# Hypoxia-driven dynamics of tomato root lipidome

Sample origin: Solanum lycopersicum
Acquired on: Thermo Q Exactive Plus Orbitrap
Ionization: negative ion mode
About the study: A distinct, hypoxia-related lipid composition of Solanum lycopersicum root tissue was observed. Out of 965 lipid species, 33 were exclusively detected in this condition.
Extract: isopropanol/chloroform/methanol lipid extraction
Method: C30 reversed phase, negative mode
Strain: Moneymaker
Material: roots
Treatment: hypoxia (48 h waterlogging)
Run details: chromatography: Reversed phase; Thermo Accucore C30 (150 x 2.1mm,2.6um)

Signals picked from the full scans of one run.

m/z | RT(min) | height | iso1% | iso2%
158.8922 | 27.06 | 1.2e5 | - | -
173.8682 | 27.06 | 1.2e5 | - | -
167.8333 | 27.06 | 9.1e4 | - | -
251.8853 | 27.06 | 8.7e4 | - | -
131.8751 | 27.06 | 7.2e4 | - | -
164.8882 | 27.06 | 6.9e4 | - | -
190.8796 | 27.06 | 6.5e4 | - | -
144.0267 | 27.06 | 6.5e4 | - | -
170.9434 | 27.06 | 6.0e4 | - | -
158.9771 | 27.08 | 9.2e4 | - | -
104.6403 | 27.11 | 9.5e4 | - | -
683.6352 | 27.14 | 5.4e5 | 50 | 11
112.9976 | 27.19 | 8.2e4 | - | -
685.5780 | 27.22 | 4.8e5 | 49 | -
507.5141 | 27.22 | 4.3e5 | 37 | -
178.8582 | 27.22 | 6.6e4 | - | -
929.7456 | 27.25 | 2.2e5 | - | -
222.8778 | 27.27 | 5.0e5 | - | -
197.9625 | 27.27 | 4.5e5 | - | -
219.8783 | 27.27 | 3.7e5 | - | -
216.8792 | 27.27 | 2.8e5 | - | -
224.8799 | 27.27 | 2.3e5 | - | -
163.8393 | 27.27 | 1.6e5 | - | -
154.9727 | 27.27 | 1.5e5 | - | -
184.8890 | 27.27 | 1.4e5 | - | -
195.0244 | 27.27 | 1.2e5 | - | -
192.8897 | 27.27 | 9.4e4 | - | -
320.0601 | 27.27 | 8.4e4 | - | -
897.7918 | 27.27 | 6.9e4 | - | -
314.0972 | 27.27 | 6.1e4 | - | -
190.8586 | 27.27 | 6.0e4 | - | -
112.9454 | 27.33 | 1.4e5 | - | -
929.7455 | 27.38 | 2.9e5 | 55 | -
112.9805 | 27.41 | 2.0e5 | - | -
437.2058 | 27.41 | 1.4e5 | 22 | -
407.1688 | 27.41 | 1.1e5 | - | -
286.8654 | 27.41 | 9.9e4 | - | -
685.5779 | 27.46 | 1.5e5 | 56 | -
507.5143 | 27.46 | 1.1e5 | - | -
112.9976 | 27.46 | 8.5e4 | - | -
221.8784 | 27.49 | 2.1e5 | - | -
194.8776 | 27.49 | 8.5e4 | - | -
551.1988 | 27.52 | 6.0e5 | 30 | 5
180.9722 | 27.52 | 5.0e5 | - | -
929.7454 | 27.52 | 3.8e5 | 62 | 22
220.8770 | 27.52 | 3.8e5 | - | -
190.8876 | 27.52 | 2.5e5 | - | -
170.8323 | 27.52 | 2.4e5 | - | -
195.0244 | 27.52 | 2.2e5 | - | -
218.8775 | 27.52 | 2.1e5 | - | -
168.8353 | 27.52 | 1.8e5 | - | -
187.8880 | 27.52 | 1.6e5 | - | -
188.8870 | 27.52 | 1.6e5 | - | -
172.8291 | 27.52 | 1.1e5 | - | -
189.8882 | 27.52 | 1.1e5 | - | -
192.8897 | 27.52 | 1.0e5 | - | -
264.9345 | 27.52 | 1.0e5 | - | -
246.8524 | 27.52 | 9.6e4 | - | -
196.8783 | 27.52 | 9.6e4 | - | -
186.8873 | 27.52 | 9.6e4 | - | -
158.8922 | 27.52 | 8.2e4 | - | -
193.8787 | 27.52 | 6.3e4 | - | -
112.9976 | 27.66 | 7.3e4 | - | -
314.0972 | 27.68 | 6.6e4 | - | -
154.9726 | 27.71 | 2.4e5 | - | -
249.9638 | 27.71 | 2.2e5 | 20 | -
280.8984 | 27.71 | 1.2e5 | - | -
241.8563 | 27.71 | 1.1e5 | - | -
158.8922 | 27.71 | 7.1e4 | - | -
144.0267 | 27.71 | 6.6e4 | - | -
320.0599 | 27.71 | 6.4e4 | - | -
243.8534 | 27.71 | 6.3e4 | - | -
100.9322 | 27.74 | 6.1e5 | - | -
711.6664 | 27.74 | 5.5e5 | 50 | 13
271.0161 | 27.74 | 2.3e5 | - | -
407.1689 | 27.74 | 1.1e5 | - | -
953.8538 | 27.86 | 1.6e5 | 73 | -
158.9770 | 27.86 | 7.6e4 | - | -
957.7765 | 27.89 | 5.6e5 | 69 | -
112.9801 | 27.89 | 2.0e5 | - | -
246.8524 | 27.95 | 9.4e4 | - | -
248.8494 | 27.97 | 1.0e5 | - | -
319.8728 | 28.05 | 1.1e5 | - | -
983.7922 | 28.11 | 2.7e5 | 78 | -
170.8323 | 28.11 | 2.2e5 | - | -
187.8880 | 28.11 | 1.4e5 | - | -
189.8882 | 28.11 | 1.0e5 | - | -
867.8168 | 28.11 | 9.3e4 | - | -
865.8022 | 28.19 | 2.1e5 | - | -
243.8535 | 28.24 | 6.5e4 | - | -
112.9906 | 28.27 | 7.2e4 | - | -
112.9445 | 28.30 | 1.5e5 | - | -
997.8080 | 28.35 | 2.3e5 | 56 | -
194.8776 | 28.35 | 7.5e4 | - | -
213.9102 | 28.41 | 1.1e5 | - | -
985.8078 | 28.43 | 2.1e5 | 72 | -
146.9224 | 28.46 | 9.4e4 | - | -
196.8783 | 28.46 | 9.1e4 | - | -
112.9976 | 28.52 | 7.8e4 | - | -
165.8364 | 28.60 | 1.6e5 | - | -
